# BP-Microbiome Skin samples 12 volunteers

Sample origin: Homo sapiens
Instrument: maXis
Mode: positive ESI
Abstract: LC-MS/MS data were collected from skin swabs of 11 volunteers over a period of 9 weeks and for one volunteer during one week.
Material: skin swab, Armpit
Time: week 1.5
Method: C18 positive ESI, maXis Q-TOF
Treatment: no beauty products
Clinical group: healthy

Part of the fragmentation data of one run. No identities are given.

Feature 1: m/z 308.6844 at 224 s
{83.0874: 0.38, 101.0897: 0.39, 116.0165: 0.79, 133.0990: 0.32, 142.1369: 0.32, 145.1101: 0.42, 162.0230: 0.71, 166.1713: 0.37, 169.1106: 0.40, 179.0490: 0.68, 180.0466: 0.32, 180.0706: 0.34, 209.1240: 0.32, 279.1703: 0.44, 291.2016: 0.34, 299.6720: 0.48, 300.1816: 0.34, 307.1613: 1.00}

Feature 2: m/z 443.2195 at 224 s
{81.0667: 0.37, 121.1073: 0.49, 147.0780: 0.30, 162.0230: 0.35, 179.0466: 0.40, 193.9630: 0.40, 205.1187: 0.34, 222.9933: 0.46, 233.1400: 0.40, 241.1358: 0.34, 364.0164: 0.37, 374.1291: 0.32, 389.2480: 0.34, 402.2427: 0.32, 425.2036: 0.34, 437.2202: 0.35, 441.1557: 1.00, 441.2103: 0.59}

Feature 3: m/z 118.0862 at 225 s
{116.9648: 0.16, 117.9645: 0.21, 118.0358: 0.21, 118.0864: 1.00, 118.1136: 0.17}

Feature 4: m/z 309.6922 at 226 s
{101.0578: 0.59, 116.0189: 0.75, 146.0623: 0.50, 150.1095: 0.44, 153.0932: 0.51, 161.1360: 0.42, 162.0227: 1.00, 163.0241: 0.49, 163.1155: 0.42, 177.0345: 0.46, 179.0482: 0.75, 180.0893: 0.43, 212.1679: 0.43, 245.1127: 0.43, 253.1482: 0.44, 267.2337: 0.47, 272.2191: 0.62, 309.6895: 0.42}

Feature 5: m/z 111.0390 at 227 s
{79.0179: 0.92, 88.0241: 1.00, 97.0316: 0.95, 99.0138: 1.00}

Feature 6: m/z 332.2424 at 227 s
{85.0138: 0.07, 85.0377: 0.07, 127.1131: 0.08, 135.1148: 0.09, 137.1311: 0.07, 144.0440: 0.06, 145.0506: 0.09, 149.0600: 0.14, 162.0211: 0.08, 178.8642: 0.06, 227.9544: 0.08, 255.1606: 0.07, 273.1743: 0.09, 296.1927: 0.07, 313.1802: 0.07, 314.1543: 0.09, 330.2294: 0.06, 332.2455: 1.00}

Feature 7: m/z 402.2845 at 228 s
{81.0739: 0.09, 85.0296: 0.13, 99.0810: 0.12, 107.0494: 0.09, 123.0776: 0.12, 130.0525: 0.11, 137.1381: 0.10, 145.0484: 0.25, 147.1937: 0.09, 163.1472: 0.17, 165.0686: 0.09, 197.1599: 0.10, 233.0003: 0.11, 315.1992: 0.10, 341.1925: 0.10, 400.2638: 0.32, 400.3351: 0.09, 402.2836: 1.00}

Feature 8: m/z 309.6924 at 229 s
{76.0229: 0.13, 83.0885: 0.15, 95.0823: 0.14, 105.0717: 0.12, 116.0171: 0.24, 135.1209: 0.12, 144.0114: 0.29, 162.0214: 0.84, 163.0281: 0.13, 164.0174: 0.26, 179.0480: 1.00, 180.0491: 0.16, 181.0456: 0.17, 250.1837: 0.16, 286.2008: 0.23, 290.2115: 0.16, 300.6838: 0.17, 301.6872: 0.20}

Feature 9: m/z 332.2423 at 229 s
{82.0758: 0.08, 83.0856: 0.12, 103.0419: 0.09, 110.1026: 0.10, 129.0931: 0.08, 145.0488: 0.10, 149.0649: 0.15, 151.1782: 0.08, 153.1263: 0.09, 164.0664: 0.08, 167.0797: 0.09, 174.9615: 0.08, 204.1213: 0.11, 214.9889: 0.08, 234.1823: 0.10, 257.2225: 0.08, 279.1238: 0.09, 332.2428: 1.00}

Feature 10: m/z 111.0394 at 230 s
{88.0203: 0.66, 91.0240: 1.00, 97.0279: 0.94, 99.0098: 0.93}

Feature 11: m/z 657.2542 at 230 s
{104.1101: 0.46, 181.0484: 1.00, 182.0581: 0.51, 201.1605: 0.47, 280.1644: 0.55, 288.8251: 0.52, 334.8587: 0.47, 367.2208: 0.56, 369.2387: 0.48, 419.2520: 0.56, 452.9131: 0.45, 498.1717: 0.45, 522.2790: 0.56, 550.9895: 0.65, 606.2036: 0.48, 638.2147: 0.49, 639.2597: 0.47, 639.7172: 0.46}

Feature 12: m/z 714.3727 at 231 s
{78.0086: 0.12, 104.1094: 0.12, 105.1169: 0.14, 109.0622: 0.12, 125.0372: 0.13, 184.0730: 0.78, 185.0716: 0.14, 227.1178: 0.15, 326.8712: 0.11, 355.1242: 0.12, 436.2274: 0.14, 600.7441: 0.12, 671.9047: 0.15, 687.1086: 0.12, 696.3663: 0.14, 712.1525: 0.11, 712.3507: 0.20, 714.3784: 1.00}

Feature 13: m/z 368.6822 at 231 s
{104.1081: 0.58, 105.1268: 0.72, 123.0468: 1.00, 143.1032: 0.71, 175.1141: 0.50, 177.0318: 0.61, 185.0856: 0.59, 189.0525: 0.55, 193.1223: 0.74, 247.0587: 0.64, 253.1546: 0.47, 258.1033: 0.72, 274.8560: 0.74, 292.9821: 0.64, 302.9607: 0.57, 310.1796: 0.47, 359.7093: 0.91, 368.6776: 0.84}

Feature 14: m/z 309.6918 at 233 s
{85.0340: 0.54, 99.0811: 0.51, 127.1086: 0.45, 144.0082: 0.46, 155.1093: 0.37, 157.1935: 0.47, 159.1236: 0.61, 162.0214: 1.00, 172.1279: 0.59, 179.0488: 0.64, 218.1132: 0.63, 282.9630: 0.54, 285.0804: 0.38, 286.1925: 0.41, 287.0473: 0.32, 288.9095: 0.32, 293.9082: 0.46, 308.0788: 0.44}

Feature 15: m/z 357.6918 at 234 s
{104.1075: 0.13, 138.1269: 0.11, 162.0213: 0.12, 162.0474: 0.11, 163.0767: 0.31, 163.0951: 0.10, 179.0491: 1.00, 184.0717: 0.81, 184.1001: 0.11, 185.0787: 0.10, 242.1462: 0.10, 255.1955: 0.13, 306.1835: 0.10, 308.1451: 0.10, 339.2285: 0.11, 349.1962: 0.12, 353.2637: 0.11, 357.6865: 0.10}

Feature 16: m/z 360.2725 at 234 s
{76.0249: 0.41, 109.1016: 0.42, 123.0798: 0.34, 137.1474: 0.42, 162.0202: 0.47, 163.0733: 1.00, 165.0813: 0.29, 179.0477: 0.40, 180.0706: 0.32, 183.1165: 0.35, 184.0700: 0.53, 201.0167: 0.37, 215.0705: 0.33, 240.0965: 0.29, 259.1262: 0.38, 281.1701: 0.33, 297.2198: 0.33, 358.2514: 0.39}

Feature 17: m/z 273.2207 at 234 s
{107.0844: 0.52, 109.1057: 0.49, 110.1089: 0.32, 111.0810: 0.32, 151.0755: 0.53, 159.0057: 0.26, 161.1360: 0.53, 163.1103: 0.39, 169.1520: 0.41, 171.1149: 0.53, 173.1309: 1.00, 174.1420: 0.54, 201.1717: 0.30, 210.0824: 0.32, 213.1651: 0.36, 247.7371: 0.51, 251.0460: 0.51, 255.2103: 0.82}

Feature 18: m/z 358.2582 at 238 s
{95.0833: 0.03, 111.0789: 0.03, 123.0821: 0.04, 144.0989: 0.04, 151.1469: 0.24, 162.0204: 0.06, 164.0842: 0.04, 179.0491: 0.10, 179.1421: 0.05, 184.0680: 0.09, 269.1698: 0.10, 325.1016: 0.03, 325.2665: 0.04, 341.1302: 0.04, 349.1856: 0.04, 356.2406: 0.05, 356.3427: 0.05, 358.2579: 1.00}

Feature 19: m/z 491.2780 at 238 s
{107.0535: 0.35, 130.0500: 0.37, 160.1257: 0.42, 162.0217: 0.39, 164.0206: 0.36, 179.0512: 0.71, 181.0992: 0.40, 195.0433: 1.00, 197.1404: 0.41, 227.1747: 0.37, 272.1207: 0.38, 318.2170: 0.38, 323.1582: 0.36, 332.2302: 0.43, 344.1071: 0.42, 429.1974: 0.37, 430.7556: 0.44, 491.2785: 0.71}

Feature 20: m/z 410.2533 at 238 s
{93.0744: 0.29, 115.0912: 0.27, 117.0853: 0.37, 120.9914: 0.39, 137.1335: 0.35, 208.9918: 0.28, 223.1002: 0.48, 231.1379: 0.37, 232.1455: 0.39, 235.0562: 0.45, 249.0562: 0.42, 251.0933: 0.35, 284.0844: 0.34, 317.1434: 0.37, 351.3170: 0.35, 399.1508: 0.33, 408.2013: 0.28, 410.2506: 1.00}

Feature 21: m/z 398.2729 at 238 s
{103.0750: 1.00, 119.0856: 0.38, 133.0898: 0.55, 147.1001: 0.49, 148.1117: 0.29, 149.1295: 0.23, 152.9751: 0.52, 161.0957: 0.38, 180.1080: 0.55, 183.0977: 0.11, 193.1195: 0.35, 195.1026: 0.23, 272.1633: 0.18, 298.2044: 0.41, 338.8832: 0.20, 359.2644: 0.29, 396.2751: 0.31, 398.2708: 0.89}

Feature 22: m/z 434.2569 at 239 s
{95.0854: 0.20, 107.0884: 0.20, 122.0284: 1.00, 122.0576: 0.23, 135.1163: 0.41, 153.1250: 0.23, 177.0608: 0.23, 181.1579: 0.24, 184.0672: 0.21, 193.1553: 0.23, 195.1413: 0.32, 195.1691: 0.20, 199.0990: 0.21, 201.8942: 0.20, 217.1424: 0.22, 241.1943: 0.23, 277.2188: 0.34, 434.2513: 0.68}

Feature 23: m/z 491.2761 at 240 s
{103.0539: 0.49, 107.0720: 0.46, 109.0621: 0.51, 111.0747: 1.00, 141.1313: 0.47, 147.1213: 0.45, 158.9630: 0.43, 181.0857: 0.54, 188.1024: 0.46, 210.1198: 0.52, 223.0139: 0.52, 231.1227: 0.44, 239.1272: 0.43, 308.8538: 0.52, 330.9340: 0.48, 387.2776: 0.49, 457.2087: 0.45, 489.2621: 0.48}

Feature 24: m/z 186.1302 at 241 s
{101.9651: 0.37, 145.1065: 0.36, 154.0564: 0.41, 155.0350: 0.41, 156.9195: 0.05, 161.9749: 0.37, 162.0027: 0.41, 163.1162: 0.98, 168.0988: 0.63, 181.1339: 0.46, 186.1336: 1.00}

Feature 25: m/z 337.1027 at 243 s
{116.0164: 0.42, 123.1151: 0.40, 162.0356: 0.43, 179.1062: 0.43, 193.0835: 0.53, 242.1741: 0.46, 255.1478: 0.24, 257.0949: 0.53, 261.1408: 0.48, 293.9763: 0.59, 295.0441: 0.44, 300.1952: 0.33, 303.1647: 0.60, 317.8943: 0.41, 320.1988: 0.75, 320.3129: 0.11, 322.1689: 0.39, 337.1029: 1.00}

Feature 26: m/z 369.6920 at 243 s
{95.0815: 0.20, 104.1096: 0.41, 105.0676: 0.25, 116.0122: 0.22, 127.0749: 0.24, 129.0546: 0.23, 149.0955: 0.22, 179.0477: 0.41, 182.1252: 0.32, 184.0731: 1.00, 211.1007: 0.24, 281.1707: 0.32, 297.0725: 0.23, 311.0728: 0.23, 340.0295: 0.22, 353.1905: 0.20, 361.7077: 0.24, 369.6923: 0.26}

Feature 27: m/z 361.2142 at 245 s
{109.0975: 0.52, 143.1103: 0.60, 156.0914: 0.75, 157.0939: 0.72, 163.0708: 0.70, 163.1511: 0.50, 185.1262: 0.57, 201.1212: 0.61, 215.1406: 0.52, 227.1778: 0.70, 283.1806: 0.50, 290.2155: 0.52, 313.2014: 0.65, 339.2091: 0.64, 340.2424: 0.52, 345.2017: 1.00, 345.2335: 0.57, 361.2118: 0.57}

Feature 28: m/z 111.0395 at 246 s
{88.0204: 0.89, 96.0075: 0.93, 100.0332: 1.00}

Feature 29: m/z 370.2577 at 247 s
{81.0793: 0.27, 104.1086: 0.71, 121.1030: 0.30, 129.0502: 0.30, 133.0990: 0.46, 144.0107: 0.43, 156.9968: 0.26, 159.1161: 0.28, 162.0173: 0.35, 164.0155: 0.28, 184.0746: 1.00, 191.1164: 0.26, 200.0456: 0.27, 212.2028: 0.27, 273.1811: 0.28, 319.1860: 0.33, 351.1643: 0.31, 370.2522: 0.71}

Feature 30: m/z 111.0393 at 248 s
{79.0215: 0.79, 79.0603: 0.19, 83.0494: 1.00, 97.0282: 0.83, 99.0099: 0.84}

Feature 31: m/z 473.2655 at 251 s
{98.9446: 0.29, 133.0985: 0.30, 162.0204: 0.79, 177.1376: 0.29, 179.0474: 1.00, 195.1385: 0.31, 247.1337: 0.32, 256.1465: 0.28, 277.2192: 0.36, 299.1114: 0.28, 341.1510: 0.28, 342.1591: 0.26, 349.1964: 0.26, 359.1602: 0.65, 360.1583: 0.27, 370.6995: 0.32, 471.2563: 0.46, 473.2658: 0.93}

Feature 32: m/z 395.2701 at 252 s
{118.0850: 1.00, 119.1529: 0.04, 149.0421: 0.04, 189.1345: 0.12, 192.0546: 0.15, 241.2222: 0.13, 278.1914: 0.10, 289.0785: 0.12, 321.1850: 0.12, 323.0510: 0.15, 332.2156: 0.13, 340.2312: 0.12, 357.2250: 0.19, 360.2636: 0.07, 393.2524: 0.18}

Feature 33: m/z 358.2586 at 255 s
{85.0266: 0.09, 94.0743: 0.08, 95.0863: 0.07, 131.1179: 0.09, 137.1295: 0.14, 137.1590: 0.07, 138.1339: 0.08, 145.0478: 0.09, 155.1417: 0.18, 210.0737: 0.09, 235.0378: 0.10, 264.7144: 0.08, 273.1709: 0.07, 274.3287: 0.11, 321.2383: 0.09, 337.0594: 0.08, 342.2435: 0.07, 358.2593: 1.00}

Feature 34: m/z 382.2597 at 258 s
{95.0524: 0.51, 101.0597: 0.67, 109.0620: 0.64, 115.0761: 0.63, 144.0987: 0.66, 147.1164: 0.52, 163.1584: 0.52, 165.9226: 0.51, 184.0213: 1.00, 193.1193: 0.60, 205.1622: 0.79, 217.1891: 0.52, 238.3008: 0.62, 263.0738: 0.50, 267.0612: 0.50, 267.1521: 0.52, 306.1833: 0.50, 346.1638: 0.78}

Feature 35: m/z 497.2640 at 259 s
{131.0860: 0.25, 147.0851: 0.24, 157.1012: 0.28, 161.1132: 0.26, 162.0225: 0.28, 162.0684: 0.24, 163.0265: 0.55, 165.1272: 0.26, 179.0484: 0.59, 181.0455: 0.40, 201.0222: 0.25, 219.1389: 0.27, 253.1416: 0.30, 285.2245: 0.35, 301.2017: 0.28, 453.2682: 0.25, 460.2545: 0.26, 497.2573: 1.00}

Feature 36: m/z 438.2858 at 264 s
{106.0726: 0.30, 121.0702: 0.25, 135.0879: 0.28, 145.1014: 0.41, 147.0828: 0.31, 149.1320: 0.26, 195.0637: 0.28, 207.1337: 0.27, 227.1507: 0.34, 279.1173: 0.28, 283.0334: 0.28, 337.2202: 0.30, 340.1250: 0.29, 341.2377: 0.27, 418.2839: 0.34, 435.0698: 0.34, 436.2606: 0.28, 438.2885: 1.00}

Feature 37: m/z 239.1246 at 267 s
{86.9345: 0.24, 105.0290: 0.31, 157.0914: 0.44, 163.0774: 0.36, 169.1210: 0.34, 196.9898: 0.49, 219.7605: 0.14, 228.1165: 0.51, 239.1281: 1.00}

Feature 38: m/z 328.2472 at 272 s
{85.0303: 0.36, 117.0616: 0.32, 132.9889: 0.28, 133.0990: 0.45, 135.0094: 0.38, 139.1476: 0.36, 156.1087: 0.33, 159.0810: 0.43, 185.1516: 0.51, 190.9323: 0.26, 207.1022: 0.41, 211.1288: 1.00, 267.2352: 0.49, 269.1806: 0.56, 270.1796: 0.33, 286.8824: 0.38, 291.0220: 0.48, 297.9676: 0.59}

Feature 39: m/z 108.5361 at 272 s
{87.4970: 0.22, 98.5126: 1.00}

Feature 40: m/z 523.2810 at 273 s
{81.0685: 0.64, 119.0835: 0.65, 133.1036: 0.57, 135.0810: 0.69, 139.0725: 0.56, 145.1005: 0.54, 155.1019: 0.67, 168.1091: 0.59, 179.0444: 0.63, 186.1120: 0.64, 222.8004: 0.76, 259.1678: 0.55, 289.2172: 0.60, 380.8807: 0.74, 486.2647: 0.90, 507.4961: 0.97, 520.2866: 0.60, 523.2881: 1.00}

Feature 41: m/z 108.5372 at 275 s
{88.0203: 0.86, 89.9613: 1.00, 90.9444: 0.84, 98.0312: 0.95}

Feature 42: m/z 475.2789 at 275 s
{116.0165: 0.36, 146.0984: 0.57, 162.0221: 1.00, 179.0557: 0.49, 219.1125: 0.46, 221.0501: 0.42, 265.0769: 0.39, 289.1326: 0.34, 331.1874: 0.49, 339.1980: 0.35, 353.2721: 0.40, 371.1000: 0.37, 386.0191: 0.48, 415.1672: 0.34, 457.2685: 0.45, 473.2572: 0.38, 473.3140: 0.34, 475.2803: 0.48}

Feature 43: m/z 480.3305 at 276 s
{139.0467: 0.50, 140.0706: 0.54, 175.0826: 0.50, 183.0654: 0.43, 187.1440: 0.38, 191.1108: 0.45, 226.1123: 0.49, 250.1052: 0.53, 252.0739: 0.46, 271.1738: 0.45, 311.1361: 0.42, 326.1563: 0.46, 352.2081: 0.39, 360.2448: 0.39, 377.1383: 0.45, 464.2625: 0.61, 478.2617: 0.50, 480.3284: 1.00}

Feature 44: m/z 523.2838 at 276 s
{109.1016: 0.41, 133.1059: 0.51, 137.0613: 0.62, 144.0115: 0.54, 173.1330: 0.46, 179.0515: 0.88, 197.1293: 0.58, 201.1304: 0.45, 231.1380: 0.53, 287.0339: 0.40, 327.2214: 0.60, 349.2260: 0.41, 374.9679: 0.42, 416.2616: 0.41, 506.0938: 0.48, 507.4952: 0.47, 507.9901: 0.41, 523.2812: 1.00}

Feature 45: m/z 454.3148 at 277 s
{99.0791: 0.10, 101.0618: 0.12, 119.0878: 0.11, 120.0900: 0.08, 135.1156: 0.08, 144.0965: 0.11, 145.0526: 0.15, 155.0673: 0.12, 157.0988: 0.09, 171.0811: 0.09, 214.9248: 0.09, 215.1755: 0.09, 239.0873: 0.10, 258.1927: 0.09, 387.2661: 0.13, 396.8427: 0.13, 416.2453: 0.11, 454.3149: 1.00}

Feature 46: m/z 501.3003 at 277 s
{99.0838: 0.42, 169.1210: 0.21, 176.1046: 0.24, 176.1548: 0.23, 179.0482: 0.46, 179.0823: 0.22, 185.1207: 0.21, 192.1565: 0.27, 207.1366: 0.23, 210.1631: 0.24, 231.9880: 0.26, 245.1127: 0.23, 261.0562: 0.22, 305.2445: 0.45, 398.2418: 0.25, 484.2782: 0.33, 487.1804: 0.22, 501.2999: 1.00}

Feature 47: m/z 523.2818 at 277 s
{107.0864: 0.30, 133.0829: 0.32, 136.0740: 0.30, 145.0981: 0.28, 169.1029: 0.23, 187.1534: 0.30, 203.1390: 0.25, 234.1671: 0.27, 236.9558: 0.32, 256.9611: 0.23, 259.1070: 0.25, 290.0359: 0.25, 299.2386: 0.23, 338.8576: 0.24, 423.2342: 0.26, 505.3544: 0.24, 521.2435: 0.22, 523.2857: 1.00}

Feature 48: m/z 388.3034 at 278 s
{118.9729: 0.30, 135.1203: 0.34, 149.0155: 0.25, 167.0360: 0.31, 199.9528: 0.17, 209.1183: 0.27, 216.0658: 0.41, 273.2269: 0.32, 294.2151: 0.25, 320.1277: 0.36, 329.1141: 0.11, 332.9625: 0.03, 369.2159: 0.24, 372.2129: 0.22, 386.2808: 0.27, 388.3045: 1.00}

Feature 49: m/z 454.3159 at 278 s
{85.0304: 0.08, 91.0526: 0.08, 93.0687: 0.08, 99.0831: 0.07, 120.0923: 0.09, 127.1132: 0.08, 133.1037: 0.08, 144.0966: 0.07, 161.0995: 0.08, 196.1036: 0.08, 251.1956: 0.08, 257.2099: 0.07, 289.7010: 0.07, 321.1104: 0.08, 427.8644: 0.09, 428.8724: 0.08, 452.2995: 0.11, 454.3156: 1.00}

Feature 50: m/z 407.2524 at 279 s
{93.0687: 0.41, 109.0975: 0.19, 133.1027: 0.25, 139.0517: 0.38, 151.1088: 0.18, 169.1030: 0.22, 220.0170: 0.18, 241.2008: 0.27, 249.2289: 0.24, 269.2068: 0.21, 303.0058: 0.20, 356.2453: 0.21, 359.1931: 0.18, 367.2249: 0.20, 388.2293: 0.21, 395.9247: 0.20, 405.2549: 0.21, 407.2543: 1.00}

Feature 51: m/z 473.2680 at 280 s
{155.1144: 0.58, 159.0359: 0.44, 162.0282: 0.46, 209.1615: 0.64, 227.1239: 0.50, 231.1234: 0.44, 241.0683: 0.43, 277.2137: 0.47, 295.2220: 0.55, 296.2339: 0.42, 359.0349: 0.53, 396.8548: 0.42, 398.2064: 0.43, 435.2732: 0.44, 439.2347: 0.48, 440.2352: 0.53, 455.2561: 0.78, 473.2691: 1.00}

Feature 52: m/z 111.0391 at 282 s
{79.0197: 0.86, 87.0060: 1.00, 97.0280: 0.72, 99.0178: 0.87, 100.0273: 0.48}

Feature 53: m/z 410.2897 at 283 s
{93.0705: 0.17, 95.0874: 0.13, 99.0811: 0.20, 107.0885: 0.14, 114.0868: 0.20, 135.0833: 0.14, 165.1274: 0.14, 167.1054: 0.14, 169.1210: 0.14, 199.1441: 0.14, 207.0651: 0.14, 213.0811: 0.16, 213.1682: 0.17, 237.2528: 0.28, 311.0625: 0.17, 363.1977: 0.14, 370.9522: 0.16, 410.2902: 1.00}

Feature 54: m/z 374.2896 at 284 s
{85.0267: 0.11, 122.1049: 0.07, 125.0951: 0.09, 141.0866: 0.09, 145.0520: 0.19, 151.0732: 0.08, 165.0891: 0.08, 177.1642: 0.09, 195.1665: 0.10, 230.1086: 0.09, 238.1600: 0.09, 255.2687: 0.08, 293.1795: 0.09, 297.2034: 0.10, 321.1780: 0.08, 359.1817: 0.08, 372.2629: 0.08, 374.2916: 1.00}

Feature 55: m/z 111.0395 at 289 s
{88.0260: 0.94, 99.0159: 1.00, 100.1129: 0.09}

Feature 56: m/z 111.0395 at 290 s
{87.0032: 0.30, 88.0229: 0.99, 97.0261: 0.88, 99.0139: 1.00}

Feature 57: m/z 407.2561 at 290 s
{83.0459: 0.11, 107.0475: 0.13, 139.0502: 0.27, 161.0252: 0.08, 185.1155: 0.14, 208.1394: 0.12, 245.0818: 0.09, 300.9229: 0.07, 351.2130: 0.09, 353.1903: 0.08, 357.0526: 0.13, 373.2073: 0.11, 389.2485: 0.08, 390.9604: 0.07, 392.1248: 0.07, 405.1870: 0.07, 405.2310: 0.08, 407.2546: 1.00}

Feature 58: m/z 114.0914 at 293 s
{91.5388: 0.14, 114.0930: 1.00}

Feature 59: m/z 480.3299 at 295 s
{80.0533: 0.12, 90.9805: 0.16, 102.0655: 0.13, 144.1000: 0.18, 145.1013: 0.20, 146.0960: 0.13, 155.1069: 0.14, 157.0964: 0.14, 159.1128: 0.12, 171.0213: 0.12, 171.1123: 0.12, 177.1112: 0.12, 187.1156: 0.17, 260.2026: 0.12, 326.0522: 0.13, 419.4883: 0.13, 423.2261: 0.12, 480.3320: 1.00}

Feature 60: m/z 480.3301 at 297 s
{95.0874: 0.28, 97.0632: 0.28, 117.0712: 0.21, 146.1031: 0.27, 154.0909: 0.22, 196.1786: 0.21, 202.1344: 0.19, 220.0847: 0.22, 268.9750: 0.21, 276.8766: 0.25, 303.2408: 0.25, 312.9902: 0.25, 343.1525: 0.28, 380.0547: 0.26, 394.9400: 0.29, 438.2974: 0.20, 478.2267: 0.28, 480.3311: 1.00}

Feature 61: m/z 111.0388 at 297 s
{96.0065: 0.19, 109.0144: 0.99, 109.0476: 1.00, 111.0412: 0.85}

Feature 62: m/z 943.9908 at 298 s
{140.0682: 0.22, 248.8961: 0.17, 298.1527: 0.29, 321.1955: 0.25, 386.3119: 0.22, 402.1110: 0.23, 497.1471: 0.18, 497.1958: 0.17, 520.8940: 0.14, 661.9293: 0.20, 706.4499: 0.14, 722.1765: 0.23, 737.4390: 0.17, 860.7938: 0.14, 865.3024: 0.15, 915.5295: 0.19, 927.2602: 0.23, 943.9902: 1.00}

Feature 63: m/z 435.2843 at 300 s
{121.0376: 0.18, 127.0794: 0.13, 139.0494: 0.78, 139.0748: 0.16, 140.0542: 0.19, 156.9543: 0.17, 157.0878: 0.13, 158.9005: 0.15, 187.1467: 0.12, 198.1074: 0.14, 258.9918: 0.13, 275.2680: 0.12, 379.2103: 0.16, 397.2189: 0.17, 415.3008: 0.16, 417.2668: 0.27, 433.0857: 0.12, 435.2845: 1.00}

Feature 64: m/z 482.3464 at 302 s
{109.0622: 0.11, 127.1132: 0.34, 144.1014: 0.17, 148.1263: 0.32, 161.1339: 0.27, 192.9263: 0.27, 269.1090: 0.28, 288.1636: 0.26, 346.9157: 0.24, 357.2893: 0.15, 359.2195: 0.25, 370.9103: 0.26, 423.2019: 0.16, 429.3173: 0.17, 431.9740: 0.29, 450.2564: 0.15, 463.2696: 0.21, 482.3497: 1.00}

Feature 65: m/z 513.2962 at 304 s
{113.0445: 0.81, 151.1147: 0.63, 175.1142: 0.66, 189.1319: 0.56, 195.0972: 0.60, 206.9594: 0.72, 215.1494: 0.70, 278.1817: 0.62, 299.2331: 0.53, 333.2167: 0.88, 344.0926: 1.00, 365.1896: 0.51, 385.2347: 0.51, 393.2671: 0.58, 420.2706: 0.72, 455.2179: 0.58, 478.2794: 0.64, 493.2812: 0.70}

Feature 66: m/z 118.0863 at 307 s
{117.1434: 0.29, 118.0869: 1.00}

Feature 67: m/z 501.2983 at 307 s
{99.0514: 0.33, 99.0811: 0.34, 144.0727: 0.33, 164.1454: 0.29, 173.1389: 0.30, 203.1788: 0.29, 269.2292: 0.49, 275.2021: 0.40, 295.2185: 0.27, 305.2485: 0.46, 323.2538: 0.35, 346.7119: 0.39, 354.2593: 0.32, 388.2997: 0.26, 398.2657: 0.26, 448.7909: 0.31, 451.5013: 0.29, 501.3009: 1.00}

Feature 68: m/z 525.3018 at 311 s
{95.0851: 0.44, 135.1341: 0.32, 146.0215: 0.32, 205.1272: 0.43, 209.1930: 0.37, 237.1547: 0.32, 239.1027: 0.34, 251.1216: 0.32, 303.0090: 0.37, 312.1292: 0.40, 331.1223: 0.33, 405.2506: 0.51, 429.2881: 0.34, 465.2438: 0.32, 509.3127: 0.41, 513.2999: 0.51, 523.2859: 0.34, 525.3003: 1.00}

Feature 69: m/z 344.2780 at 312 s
{97.0631: 0.39, 129.0659: 0.99, 140.0682: 0.52, 163.0748: 0.65, 230.2476: 0.39, 240.2269: 1.00, 241.2376: 0.13, 242.2266: 0.27, 253.2081: 0.43, 258.9373: 0.54, 261.1268: 0.36, 263.0836: 0.52, 263.8548: 0.45, 285.1609: 0.33, 326.3141: 0.53}

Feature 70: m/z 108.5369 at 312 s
{97.5122: 0.27, 98.5125: 1.00, 102.0735: 0.25}

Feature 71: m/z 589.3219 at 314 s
{140.0730: 0.43, 144.0989: 0.41, 153.0907: 0.44, 157.0889: 0.39, 184.0715: 0.42, 213.1257: 0.48, 233.1097: 0.47, 273.1941: 0.40, 293.2100: 0.61, 301.0122: 0.53, 303.1544: 0.39, 383.2148: 0.46, 397.2309: 0.73, 401.2165: 1.00, 416.2251: 0.42, 441.2408: 0.47, 555.3145: 0.42, 556.3350: 0.46}

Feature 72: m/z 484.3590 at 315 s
{95.0835: 0.36, 151.1464: 0.25, 162.1369: 0.24, 169.0900: 0.33, 220.9290: 0.21, 223.1032: 0.26, 245.2232: 0.25, 281.2703: 0.22, 373.2338: 0.21, 376.8450: 0.22, 381.1175: 0.33, 383.2433: 0.25, 385.1409: 0.25, 427.0668: 0.26, 447.0517: 0.25, 450.4923: 0.25, 451.1043: 0.26, 484.3614: 1.00}

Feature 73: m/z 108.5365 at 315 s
{90.9524: 0.41, 97.5122: 0.75, 98.5109: 1.00}

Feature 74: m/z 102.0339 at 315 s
{79.0161: 0.31, 88.0237: 0.58, 90.1179: 0.21, 92.0931: 0.08, 97.0276: 1.00, 99.9835: 0.25, 100.0352: 0.16}
